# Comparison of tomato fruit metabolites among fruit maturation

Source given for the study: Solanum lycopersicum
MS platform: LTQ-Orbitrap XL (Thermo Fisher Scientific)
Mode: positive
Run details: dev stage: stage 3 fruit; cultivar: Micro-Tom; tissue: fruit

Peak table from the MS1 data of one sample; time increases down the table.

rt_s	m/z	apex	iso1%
1555	1037.545	7.5e4	-
1555	525.286	6.5e4	61
1555	1086.082	6.4e4	21
1562	577.291	3.9e5	59
1562	1136.549	2.5e5	56
1562	518.348	1.4e5	30
1567	652.405	5.5e4	37
1567	113.964	4.2e4	-
1569	909.612	3.0e5	68
1569	909.361	2.9e5	96
1569	909.111	1.5e5	-
1571	1049.553	1.8e5	63
1571	1004.543	1.3e5	70
1571	511.288	5.5e4	78
1571	151.096	4.6e4	-
1571	533.301	4.4e4	80
1573	100.389	1.6e5	-
1573	938.532	1.2e5	52
1573	100.500	7.1e4	-
1573	592.421	6.5e4	23
1573	1019.559	6.4e4	80
1573	1048.569	5.5e4	-
1580	1033.558	8.1e4	-
1582	811.265	1.7e5	37
1586	1024.406	3.2e5	83
1586	1024.156	3.0e5	125
1586	1023.905	1.2e5	-
1586	606.302	5.7e4	40
1588	1364.871	8.4e4	146
1590	532.293	6.5e4	-
1590	590.405	6.5e4	46
1590	661.155	5.9e4	-
1590	1046.553	5.1e4	75
1590	388.175	5.0e4	-
1592	163.039	1.1e5	-
1592	379.573	5.0e4	63
1594	216.196	7.9e4	-
1596	235.176	6.4e4	-
1596	235.185	6.1e4	-
1596	1348.675	4.6e4	71
1596	875.500	4.2e4	-
1598	713.447	4.4e4	52
1600	748.302	6.5e4	33
1602	805.329	6.2e4	51
1602	275.201	5.1e4	-
1604	523.254	1.1e5	32
1604	824.343	6.7e4	-
1608	1102.699	1.2e5	-
1612	195.088	2.5e5	-
1612	1004.542	4.3e4	72
1614	899.464	1.2e5	52
1616	887.500	2.5e5	53
1616	582.276	1.9e5	26
1616	1216.632	1.8e5	61
1616	124.015	4.9e4	-
1618	1101.696	1.7e5	-
1618	1103.703	4.7e4	-
1620	158.003	1.8e5	-
1624	540.947	5.9e4	-
1626	608.268	8.6e4	-
1628	753.406	2.1e5	41
1628	740.458	7.4e4	44
1630	1118.723	1.9e5	-
1630	823.340	1.7e5	45
1630	661.287	5.5e4	-
1632	607.265	2.3e5	-
1636	295.102	2.1e5	11
1636	457.155	2.0e5	20
1636	430.368	1.3e5	25
1636	547.317	6.9e4	52
1636	116.508	4.8e4	-
1637	1120.729	4.5e4	-
1645	510.327	4.7e4	24
1647	195.088	2.5e5	-
1647	992.391	4.6e4	94
1651	177.034	4.3e4	-
1652	476.228	4.7e4	23
1654	596.328	5.1e4	26
1656	523.254	6.7e4	38
1656	235.185	5.9e4	-
1656	558.291	5.9e4	32
1656	541.264	5.8e4	-
1656	132.004	5.5e4	-
1656	275.201	4.8e4	-
1656	235.175	4.7e4	-
1665	775.447	2.9e5	44
1665	201.008	1.5e5	-
1665	1010.151	1.3e5	74
1665	1009.649	5.1e4	-
1665	1079.564	4.4e4	48
1667	594.400	1.8e5	39
1667	1009.900	1.3e5	97
1667	147.031	9.5e4	-
1667	534.291	7.2e4	38
1669	1050.548	1.1e5	56
1671	182.985	9.2e4	-
1671	141.959	7.8e4	-
1672	275.091	7.0e4	-
1674	1084.590	9.8e4	52
1674	1067.564	7.7e4	53
1675	153.018	1.9e5	-
1675	790.458	4.8e4	46
1678	358.066	7.4e4	23
1680	371.993	6.0e4	-
1682	571.108	8.1e4	-
1683	273.092	3.4e5	16
1683	273.057	3.0e5	18
1683	273.047	1.8e5	19
1683	369.025	1.2e5	-
1683	273.130	8.3e4	-
1683	198.887	6.8e4	-
1683	409.048	5.9e4	-
1683	366.026	5.7e4	-
1683	272.994	5.2e4	47
1683	272.992	5.0e4	-
1685	273.059	3.5e5	16
1685	273.025	7.7e4	-
1685	327.357	6.1e4	-
1686	273.094	3.5e5	15
1686	273.055	2.4e5	19
1686	700.152	6.4e4	67
1686	577.565	5.1e4	-
1686	382.077	4.2e4	-
1687	341.051	1.2e5	-
1687	272.031	7.2e4	-
1687	411.048	6.4e4	-
1688	855.160	1.6e5	51
1688	841.171	1.2e5	-
1688	870.124	9.9e4	57
1688	198.883	8.3e4	-
1688	564.118	7.6e4	81
1688	171.029	7.0e4	-
1688	272.552	6.1e4	-
1688	274.101	5.0e4	-
1688	189.722	4.7e4	-
1688	189.734	4.6e4	-
1688	189.747	4.4e4	-
1689	189.730	4.6e4	-
1689	189.739	4.5e4	-
1691	273.052	2.8e5	16
1691	274.084	2.3e5	-
1691	273.100	2.2e5	48
1691	273.039	1.6e5	-
1691	273.105	1.6e5	-
1691	543.129	1.1e5	-
1691	274.065	1.1e5	-
1691	274.126	8.1e4	-
1691	198.887	7.6e4	-
1691	583.091	7.3e4	-
1691	327.368	6.4e4	-
1691	577.818	4.5e4	-
1691	273.565	4.3e4	-
1691	189.743	4.1e4	-
1692	273.097	3.1e5	-
1692	273.132	1.5e5	10
1692	273.044	1.5e5	23
1692	273.036	1.4e5	17
1692	599.058	1.4e5	17
1692	273.020	1.3e5	24
1692	842.174	7.7e4	-
1693	273.026	1.1e5	29
1693	273.022	9.5e4	35
1693	273.123	9.3e4	-
1693	273.152	8.2e4	-
1693	273.142	7.2e4	40
1693	273.159	6.2e4	37
1693	272.997	5.9e4	46
1693	255.065	4.9e4	-
1694	602.311	1.7e5	24
1694	357.028	1.4e5	-
1694	370.022	8.2e4	-
1694	272.989	7.7e4	27
1694	273.002	6.9e4	-
1694	273.145	6.7e4	25
1694	273.146	6.2e4	27
1694	272.999	6.1e4	-
1694	567.113	5.7e4	40
1697	195.088	1.5e5	-
1697	398.055	5.8e4	-
1698	597.160	7.2e4	33
1699	371.993	6.3e4	22
1699	377.098	4.4e4	-
1701	235.176	7.6e4	-
1701	197.042	4.2e4	-
1704	586.249	6.6e4	-
1705	273.070	1.7e5	-
1712	1069.579	1.2e5	56
1712	1086.606	1.2e5	65
1717	214.180	1.5e5	15
1724	177.034	5.4e4	-
1727	235.185	5.1e4	-
1735	1123.678	5.7e4	-
1745	345.263	5.5e4	-
1752	982.485	8.2e4	51
1756	195.088	2.2e5	-
1763	235.176	4.4e4	-
1763	235.185	4.3e4	-
1770	586.249	4.9e4	25
1772	627.207	1.1e5	39
1775	1009.522	4.2e4	49
